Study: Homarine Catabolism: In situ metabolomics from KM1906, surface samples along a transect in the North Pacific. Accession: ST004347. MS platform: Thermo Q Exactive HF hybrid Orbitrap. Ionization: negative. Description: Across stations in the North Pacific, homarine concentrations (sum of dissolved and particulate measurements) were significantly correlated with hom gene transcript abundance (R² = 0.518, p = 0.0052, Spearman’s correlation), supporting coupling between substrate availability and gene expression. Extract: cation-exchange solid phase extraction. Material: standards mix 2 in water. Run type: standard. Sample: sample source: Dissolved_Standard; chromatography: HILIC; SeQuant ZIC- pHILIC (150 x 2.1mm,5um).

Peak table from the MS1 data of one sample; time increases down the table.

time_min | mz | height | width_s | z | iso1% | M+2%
10.06 | 125.005 | 5.8e4 | 6 | - | - | -
10.06 | 72.008 | 5.3e4 | 8 | - | - | -
10.07 | 297.973 | 2.6e5 | 24 | - | - | -
10.09 | 107.035 | 3.3e5 | 13 | - | - | -
10.09 | 94.034 | 7.3e4 | 13 | - | - | -
10.10 | 125.006 | 6.3e4 | 8 | - | - | -
10.10 | 61.017 | 6.0e4 | 5 | - | - | -
10.12 | 366.022 | 3.1e5 | 13 | - | - | -
10.12 | 375.950 | 9.9e4 | 18 | - | - | -
10.13 | 205.071 | 3.2e5 | 96 | - | - | -
10.15 | 94.029 | 5.8e4 | 32 | - | - | -
10.15 | 285.244 | 5.7e4 | 18 | - | - | -
10.16 | 88.039 | 1.8e5 | 19 | - | - | -
10.16 | 212.834 | 7.7e4 | 30 | - | - | -
10.18 | 115.003 | 3.7e5 | 28 | - | - | -
10.18 | 541.098 | 8.0e4 | 42 | - | - | -
10.18 | 269.964 | 6.9e4 | 11 | - | - | -
10.18 | 199.007 | 6.5e4 | 21 | - | - | -
10.18 | 107.024 | 6.3e4 | 10 | - | - | -
10.18 | 185.118 | 6.3e4 | 16 | - | - | -
10.20 | 159.066 | 1.9e5 | 79 | - | - | -
10.20 | 171.932 | 1.1e5 | 14 | - | - | -
10.20 | 128.071 | 9.5e4 | 18 | - | - | -
10.20 | 159.029 | 5.9e4 | 11 | - | - | -
10.21 | 82.029 | 2.1e5 | 6 | - | - | -
10.21 | 68.013 | 2.0e5 | 6 | - | - | -
10.21 | 280.929 | 1.8e5 | 16 | - | - | -
10.21 | 61.017 | 1.4e5 | 13 | - | - | -
10.21 | 118.926 | 7.1e4 | 25 | - | - | -
10.21 | 116.034 | 6.7e4 | 21 | - | - | -
10.21 | 203.869 | 5.9e4 | 8 | - | - | -
10.21 | 155.107 | 5.9e4 | 24 | - | - | -
10.21 | 217.144 | 5.7e4 | 16 | - | - | -
10.21 | 135.035 | 5.2e4 | 4 | - | - | -
10.23 | 184.061 | 9.0e4 | 23 | - | - | -
10.23 | 233.103 | 7.6e4 | 21 | - | - | -
10.23 | 299.259 | 6.3e4 | 33 | - | - | -
10.23 | 126.904 | 5.3e4 | 9 | - | - | -
10.24 | 138.952 | 7.5e4 | 11 | - | - | -
10.24 | 128.034 | 6.6e4 | 25 | - | - | -
